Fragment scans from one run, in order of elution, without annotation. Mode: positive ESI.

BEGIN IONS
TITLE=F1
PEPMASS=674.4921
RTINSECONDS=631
447.2941 100
505.3382 91
117.0960 83
563.3768 78
621.4200 76
409.2715 74
175.1375 71
453.2965 70
389.2531 68
651.4299 68
395.2552 66
424.2765 66
419.2648 63
482.3163 58
477.3050 58
438.2899 58
467.3104 58
593.3894 53
535.3485 48
361.2209 46
380.2504 45
313.2011 44
540.3581 41
496.3318 40
233.1782 38
157.1262 37
99.0851 36
366.2336 35
511.3385 34
482.8169 34
186.1275 32
115.0795 31
157.1090 31
END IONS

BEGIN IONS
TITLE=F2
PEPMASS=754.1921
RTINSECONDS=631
117.0957 100
175.1363 85
750.8374 73
751.1705 71
750.4994 57
621.4182 55
447.2945 52
679.4625 47
563.3781 46
505.3349 45
233.1776 44
737.5031 41
99.0854 39
133.0889 38
87.0499 38
711.4522 37
389.2538 35
512.3290 35
157.1251 34
751.5054 33
438.2899 32
541.3458 30
396.2440 30
653.4081 29
186.1277 29
425.2653 29
421.2415 27
467.3103 26
599.3934 26
313.2026 25
380.2516 25
570.3680 25
595.3701 24
115.0817 24
483.3052 23
489.3206 23
END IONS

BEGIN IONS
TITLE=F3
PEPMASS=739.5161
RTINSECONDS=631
736.4963 100
736.1622 71
117.0955 60
175.1368 58
736.8301 41
735.8275 38
736.2479 36
447.2964 35
737.5039 34
99.0851 33
233.1783 32
505.3358 32
157.1262 30
446.2856 26
679.4589 26
389.2537 25
133.0910 25
186.1287 25
115.0804 23
563.3762 23
433.2771 22
737.1684 21
621.4170 21
87.0492 21
723.4892 21
490.3178 20
651.4320 20
736.0004 19
695.4540 19
709.4703 18
467.3112 18
432.2684 17
577.3789 17
435.2543 17
477.3054 17
665.4486 17
END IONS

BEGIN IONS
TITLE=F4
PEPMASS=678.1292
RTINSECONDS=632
678.1302 100
447.2959 9
389.2533 8
117.0958 8
621.4192 8
505.3353 8
424.2749 7
482.3164 7
563.3784 7
409.2706 7
651.4299 7
453.2958 6
438.2919 6
419.2632 6
395.2531 5
361.2230 5
477.3047 5
540.3587 5
175.1374 5
380.2487 4
593.3903 4
467.3114 4
535.3463 4
496.3332 4
366.2326 4
511.3390 4
438.7937 4
453.7975 4
482.8194 4
371.2455 4
99.0855 4
525.3564 4
424.7753 3
511.8385 3
END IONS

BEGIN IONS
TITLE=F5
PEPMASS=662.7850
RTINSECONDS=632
662.7858 100
447.2957 9
389.2537 8
117.0958 7
433.2794 7
621.4189 7
409.2688 6
175.1366 6
489.3227 6
431.2817 6
505.3353 6
607.4026 6
563.3773 6
549.3591 6
491.3214 6
460.3036 5
375.2358 5
402.2617 5
438.2895 4
467.3087 4
380.2481 4
518.3465 4
115.0799 4
373.2401 4
431.7831 4
496.3346 3
END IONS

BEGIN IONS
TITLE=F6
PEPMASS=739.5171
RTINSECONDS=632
736.4946 100
736.1624 83
175.1368 73
117.0957 69
737.4971 53
736.2458 50
157.1260 46
563.3785 45
735.8228 44
505.3367 40
447.2931 39
736.8264 38
679.4594 37
233.1786 37
99.0853 36
621.4182 35
389.2521 33
409.2711 33
736.0018 32
490.3122 31
115.0801 28
461.2959 27
725.4675 27
519.3345 27
133.0899 26
737.1700 26
723.4831 25
548.3566 25
186.1278 25
467.3113 25
87.0499 25
403.2519 24
438.2872 23
667.4265 23
151.0885 22
551.3461 22
END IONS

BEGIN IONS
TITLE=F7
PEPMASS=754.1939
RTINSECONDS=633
117.0955 100
175.1368 77
679.4622 62
750.8386 61
447.2945 51
750.5027 49
563.3809 49
389.2543 49
505.3331 43
133.0907 43
454.2852 41
737.5024 39
233.1781 39
157.1266 38
751.1730 36
621.4204 36
425.2630 36
541.3459 35
438.2885 35
467.3114 35
512.3292 32
99.0854 31
653.4084 31
396.2454 28
711.4505 27
173.1026 26
115.0799 25
421.2429 25
409.2713 24
483.3048 24
595.3672 24
537.3276 23
599.3898 22
490.3121 22
570.3692 22
751.5049 21
END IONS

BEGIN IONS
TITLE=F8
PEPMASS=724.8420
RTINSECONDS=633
721.8215 100
721.4873 95
722.1553 60
117.0959 49
722.4872 38
99.0857 31
175.1366 30
679.4621 23
157.1274 22
447.2947 22
233.1788 21
449.2728 20
722.8259 20
497.3192 19
563.3771 19
389.2531 19
417.2654 19
477.3042 19
468.3036 19
505.3381 19
709.4752 18
433.2782 17
482.3154 17
621.4232 17
533.3524 16
391.2314 15
133.0917 15
439.2818 15
409.2688 15
496.3269 15
651.4325 15
453.2990 15
475.3092 15
431.2860 14
511.3346 14
END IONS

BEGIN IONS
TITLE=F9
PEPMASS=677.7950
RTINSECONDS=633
677.7959 100
117.0953 6
505.3340 6
447.2939 6
563.3771 5
621.4196 5
389.2528 5
424.2749 4
482.3163 4
453.2958 4
477.3058 4
467.3110 4
175.1369 4
395.2543 4
438.2892 4
419.2625 4
651.4297 4
496.3311 4
409.2701 3
511.3387 3
593.3903 3
380.2486 3
433.2781 3
525.3524 3
313.2019 3
453.7968 2
535.3453 2
99.0852 2
361.2222 2
540.3557 2
438.7944 2
366.2357 2
END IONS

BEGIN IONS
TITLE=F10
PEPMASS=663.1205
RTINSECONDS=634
663.1201 100
447.2933 6
505.3351 6
389.2510 5
433.2796 5
491.3194 5
621.4166 5
431.2822 5
563.3770 5
117.0952 4
607.4059 4
460.3023 4
409.2702 4
489.3228 4
467.3091 4
373.2392 4
380.2491 4
375.2373 4
402.2597 4
438.2914 4
175.1363 3
549.3615 3
547.3625 3
496.3340 3
460.8063 2
518.3484 2
431.7831 2
438.7913 2
END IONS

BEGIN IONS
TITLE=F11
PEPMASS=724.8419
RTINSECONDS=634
721.8238 100
721.4858 90
117.0955 72
175.1367 60
722.1562 56
621.4186 42
447.2921 40
505.3365 39
679.4606 38
157.1269 38
563.3788 34
389.2509 33
623.4012 31
722.4868 31
233.1792 31
115.0790 29
497.3221 27
681.4440 25
439.2808 25
410.2612 25
391.2299 25
99.0852 24
409.2691 24
453.2969 24
468.3055 24
721.1473 24
460.3027 23
186.1279 23
419.2614 22
565.3619 22
381.2395 22
526.3452 22
449.2764 22
424.2749 21
463.2882 21
535.3463 21
END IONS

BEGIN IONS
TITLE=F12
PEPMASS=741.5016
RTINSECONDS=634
741.5039 100
432.2739 7
447.2930 7
461.2932 7
117.0951 6
505.3364 6
519.3353 6
621.4157 6
737.5032 6
563.3781 6
679.4583 6
490.3136 5
99.0855 5
389.2551 5
175.1369 5
438.2877 5
725.4700 5
133.0904 4
403.2494 4
409.2681 4
548.3561 4
380.2469 4
233.1779 4
157.1270 4
738.5035 4
377.2154 4
467.3066 4
577.3773 4
496.3325 3
186.1284 3
151.0896 3
87.0499 3
374.2309 3
115.0796 3
432.7733 3
549.3616 3
END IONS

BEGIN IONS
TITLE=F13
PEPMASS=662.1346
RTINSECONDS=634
447.2936 100
505.3350 85
563.3755 73
433.2789 73
621.4205 72
117.0957 72
389.2543 69
431.2827 65
175.1362 62
491.3204 61
375.2376 58
607.4027 58
460.3028 56
438.2910 55
402.2623 52
549.3609 52
409.2701 49
467.3118 46
489.3217 43
380.2500 41
496.3323 36
518.3432 35
373.2400 35
460.8044 32
313.2019 30
233.1792 29
157.1266 28
END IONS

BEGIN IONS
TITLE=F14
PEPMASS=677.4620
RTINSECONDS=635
677.4621 100
117.0953 7
447.2954 7
505.3361 6
453.2954 6
389.2522 5
563.3759 5
621.4188 5
477.3056 5
175.1369 5
409.2701 5
424.2748 4
482.3171 4
651.4324 4
395.2552 4
419.2625 4
467.3126 4
593.3908 4
361.2229 4
438.2914 4
540.3577 3
380.2498 3
535.3475 3
496.3330 3
433.2794 3
511.3390 3
115.0803 3
371.2450 3
511.8396 3
525.3537 3
END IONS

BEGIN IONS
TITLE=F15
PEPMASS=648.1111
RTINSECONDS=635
648.1108 100
447.2944 11
505.3372 11
621.4196 9
389.2543 8
563.3789 8
117.0960 7
438.2917 7
409.2708 7
380.2498 6
175.1368 5
467.3119 5
496.3311 5
525.3511 4
313.2013 4
438.7914 4
380.7506 3
186.1292 3
467.8136 3
506.3407 3
622.4246 3
409.7694 3
351.2286 3
371.2431 3
233.1777 3
496.8343 3
554.3748 3
157.1090 3
448.2988 3
564.3826 3
115.0791 3
331.2120 2
628.7635 2
525.8585 2
157.1255 2
END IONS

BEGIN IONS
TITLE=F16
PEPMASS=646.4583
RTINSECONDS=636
447.2941 100
505.3376 86
621.4211 84
643.4372 71
643.7727 71
389.2552 71
563.3781 71
438.2909 61
409.2693 55
644.1083 54
117.0965 54
380.2492 48
467.3113 46
175.1368 41
496.3330 34
186.1284 32
525.3522 30
233.1793 29
157.1262 28
438.7944 27
115.0808 26
467.8159 26
448.3011 26
644.4387 26
351.2286 25
622.4235 25
409.7728 23
313.2013 23
564.3799 23
506.3417 22
503.3204 21
371.2424 21
331.2101 20
380.7500 19
525.8557 18
157.1084 18
END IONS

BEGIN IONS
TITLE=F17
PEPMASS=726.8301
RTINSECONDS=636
726.8300 100
468.3016 7
447.2960 7
117.0965 7
389.2527 6
497.3234 6
410.2613 6
505.3351 6
563.3776 5
621.4199 5
679.4609 5
439.2816 5
526.3453 5
725.2387 5
724.9923 4
175.1364 4
409.2711 4
449.2753 4
467.3089 4
381.2395 4
681.4419 4
380.2507 4
157.1272 4
438.2887 4
391.2345 4
99.0855 4
584.3871 3
417.2662 3
233.1781 3
555.3644 3
496.3305 3
468.8033 3
460.2996 3
497.8226 3
351.2290 3
446.2881 3
END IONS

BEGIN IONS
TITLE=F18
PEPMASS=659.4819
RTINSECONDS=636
117.0959 100
447.2950 94
433.2795 94
621.4207 93
389.2531 85
505.3366 85
563.3762 83
491.3213 72
402.2624 70
607.4067 68
431.2833 67
375.2392 60
175.1366 60
656.9382 59
489.3241 58
460.3054 57
549.3622 56
409.2705 55
438.2914 55
467.3129 54
373.2405 51
656.6862 51
656.4378 49
233.1785 40
518.3469 38
115.0803 38
525.3531 36
496.3347 36
157.1264 36
402.7632 35
460.8053 35
547.3659 35
380.2496 35
489.8261 34
351.2286 33
END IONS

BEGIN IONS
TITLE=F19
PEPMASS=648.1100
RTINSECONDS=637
648.1104 100
447.2958 11
505.3368 10
621.4193 10
389.2538 9
563.3787 9
409.2696 8
438.2919 7
467.3130 6
496.3324 6
117.0958 6
380.2487 5
175.1371 5
525.3541 4
313.2019 4
438.7937 4
467.8131 4
371.2422 3
331.2124 3
351.2301 3
622.4255 3
506.3429 3
409.7721 3
554.3763 3
233.1777 3
525.8531 3
448.2997 3
496.8315 2
186.1282 2
429.2855 2
564.3820 2
390.2571 2
157.1080 2
99.0860 2
215.1484 2
157.1257 2
END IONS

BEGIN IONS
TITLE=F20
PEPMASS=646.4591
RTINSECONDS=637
447.2946 100
621.4199 95
505.3365 95
563.3792 79
389.2531 74
409.2699 58
438.2912 56
467.3134 54
117.0957 52
496.3334 48
380.2480 45
175.1371 41
313.2014 37
438.7927 34
467.8140 31
622.4207 29
643.7730 29
643.4402 28
186.1279 28
525.3535 28
233.1786 28
554.3756 27
564.3796 27
371.2445 27
496.8343 25
331.2127 25
506.3396 24
644.1077 23
448.2976 22
409.7740 22
157.1259 21
351.2280 21
525.8533 20
380.7502 20
157.1091 19
429.2853 16
END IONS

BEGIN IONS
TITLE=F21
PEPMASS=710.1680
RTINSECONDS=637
117.0961 100
707.1475 91
447.2951 82
175.1364 68
505.3381 66
707.4841 65
679.4630 63
563.3761 62
621.4189 60
706.8140 60
695.4556 56
157.1272 51
389.2547 49
438.2901 48
405.2478 48
233.1771 47
504.3281 46
533.3502 42
417.2663 42
463.2881 39
637.4150 39
446.2883 38
475.3116 37
115.0798 37
99.0857 36
467.3115 36
388.2468 35
579.3725 33
409.2684 32
562.3707 31
521.3336 31
651.4307 29
433.2779 29
665.4459 28
END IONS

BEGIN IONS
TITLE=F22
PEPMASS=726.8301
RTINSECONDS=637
726.8289 100
439.2827 8
447.2963 8
497.3255 7
621.4197 7
468.3047 6
679.4647 6
410.2603 6
505.3369 6
175.1375 6
117.0958 6
563.3769 6
438.2906 6
526.3438 6
409.2672 5
389.2528 5
467.3109 5
99.0858 5
725.2409 5
555.3658 4
497.8239 4
380.2486 4
623.4022 4
381.2406 4
449.2749 4
391.2325 4
496.3313 4
157.1271 4
584.3856 4
724.9935 4
525.3526 3
681.4427 3
438.7913 3
565.3546 3
115.0796 3
410.7612 3
END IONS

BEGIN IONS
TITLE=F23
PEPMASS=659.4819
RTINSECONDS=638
656.6883 100
447.2957 86
656.4359 79
505.3369 78
433.2802 77
621.4191 76
117.0956 75
389.2538 72
607.4034 67
656.9364 66
563.3794 66
491.3218 60
460.3058 59
489.3245 57
375.2384 57
657.1854 55
431.2821 53
175.1369 52
402.2617 50
438.2902 49
549.3618 45
409.2690 44
373.2420 41
313.2023 36
467.3142 35
518.3478 35
438.7935 33
402.7632 33
233.1787 31
380.2509 31
496.3342 31
371.2445 30
489.8293 29
460.8060 29
157.1253 29
END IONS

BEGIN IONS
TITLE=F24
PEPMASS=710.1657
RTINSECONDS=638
117.0953 100
447.2934 80
175.1363 78
679.4604 75
505.3336 71
563.3776 67
389.2511 63
621.4178 60
637.4125 56
446.2854 55
504.3276 54
417.2678 54
707.1473 54
695.4565 51
405.2485 49
475.3076 49
533.3494 48
99.0858 46
157.1260 45
115.0791 44
438.2906 44
409.2704 44
380.2473 42
233.1777 41
706.8038 40
463.2885 39
496.3311 39
388.2442 39
467.3111 38
521.3326 38
707.4799 36
133.0894 35
186.1274 34
347.2074 34
579.3713 31
665.4453 30
END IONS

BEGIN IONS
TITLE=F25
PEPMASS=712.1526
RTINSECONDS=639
712.1516 100
447.2935 8
117.0952 8
679.4582 7
438.2900 7
446.2875 7
505.3355 6
475.3068 6
417.2663 6
621.4189 6
504.3283 6
389.2521 6
409.2694 6
563.3744 6
380.2480 5
175.1366 5
388.2445 5
533.3495 5
467.3113 5
463.2889 4
157.1265 4
637.4137 4
710.4791 4
405.2483 4
695.4543 4
562.3687 4
371.2436 3
99.0852 3
709.4752 3
446.7897 3
460.3040 3
431.2813 3
453.2943 3
591.3926 3
395.2536 3
579.3708 3
END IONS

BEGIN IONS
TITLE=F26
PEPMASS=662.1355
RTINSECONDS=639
447.2952 100
491.3186 96
117.0956 94
431.2806 93
433.2794 93
505.3350 90
563.3771 90
621.4178 86
409.2684 79
607.4039 75
389.2530 74
375.2384 72
175.1367 66
549.3618 66
460.3009 63
489.3215 61
438.2880 61
467.3093 57
496.3324 56
402.2610 54
373.2393 52
380.2479 51
157.1265 43
313.1995 39
233.1780 39
518.3461 39
547.3661 38
489.8257 36
115.0798 36
END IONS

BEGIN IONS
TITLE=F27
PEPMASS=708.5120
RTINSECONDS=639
117.0953 100
505.3359 91
175.1365 90
447.2930 86
679.4602 78
446.2867 74
417.2667 71
563.3792 69
504.3299 69
389.2531 67
409.2699 66
621.4180 65
475.3076 63
706.8107 62
695.4561 61
438.2888 58
706.4736 57
467.3117 53
380.2484 52
637.4127 50
233.1772 49
405.2478 48
388.2462 47
562.3726 46
463.2899 44
533.3508 43
99.0855 42
186.1273 42
706.1385 42
157.1262 41
482.3163 40
496.3336 39
431.2825 38
115.0799 37
504.8308 36
521.3306 35
END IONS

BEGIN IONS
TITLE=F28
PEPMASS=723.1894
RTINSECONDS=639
721.1470 100
721.4850 92
117.0951 81
175.1366 77
720.8175 69
505.3347 69
447.2935 69
468.3005 64
621.4193 62
679.4576 61
497.3207 60
697.1442 52
681.4388 52
563.3773 51
439.2798 51
389.2511 48
157.1270 48
697.4767 47
467.3094 46
555.3613 46
438.2903 45
449.2727 43
410.2623 43
409.2688 41
115.0801 40
526.3422 40
99.0845 39
380.2481 39
391.2310 39
623.3997 38
381.2404 38
233.1776 37
468.8002 33
496.3297 32
371.2435 28
507.3140 27
END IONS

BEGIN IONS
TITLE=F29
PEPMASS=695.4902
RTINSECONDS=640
692.4707 100
117.0955 91
447.2948 67
505.3346 66
679.4588 66
453.2962 62
621.4178 61
692.8048 60
175.1362 58
482.3178 54
651.4284 54
419.2645 53
477.3047 50
389.2524 50
563.3781 49
692.1388 45
467.3119 44
535.3464 43
409.2692 42
438.2901 42
395.2539 38
157.1261 38
593.3889 36
496.3338 35
361.2215 34
424.2754 33
380.2491 33
99.0858 33
186.1277 32
525.3503 31
511.3363 30
648.1077 30
438.7886 29
693.1385 29
233.1781 28
540.3571 28
END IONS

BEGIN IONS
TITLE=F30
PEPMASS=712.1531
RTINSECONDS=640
712.1527 100
447.2936 9
621.4205 7
117.0956 7
505.3364 7
417.2677 7
475.3068 7
679.4615 7
563.3759 6
504.3295 6
695.4562 6
409.2702 6
389.2527 6
438.2897 6
446.2857 6
467.3105 6
533.3484 5
405.2466 5
637.4117 4
562.3712 4
175.1379 4
463.2898 4
388.2430 4
380.2488 4
475.8108 4
496.3315 4
521.3289 3
446.7892 3
504.8310 3
579.3707 3
709.4707 3
99.0857 3
157.1261 3
409.7720 3
133.0905 3
359.2245 3
END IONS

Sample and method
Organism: Mus musculus
Acquired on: impact
Sample: health: healthy; material: feces; time: day 7 post-infection; infection phase: post; latitude and longitude as deposited: 32.84 N, 117.26 W; treatment: uninfected control; method: LC-MS C18 positive ESI, maXis Impact; extract: 50% methanol
Keywords: Chagas, fecal, Trypanosoma cruzi
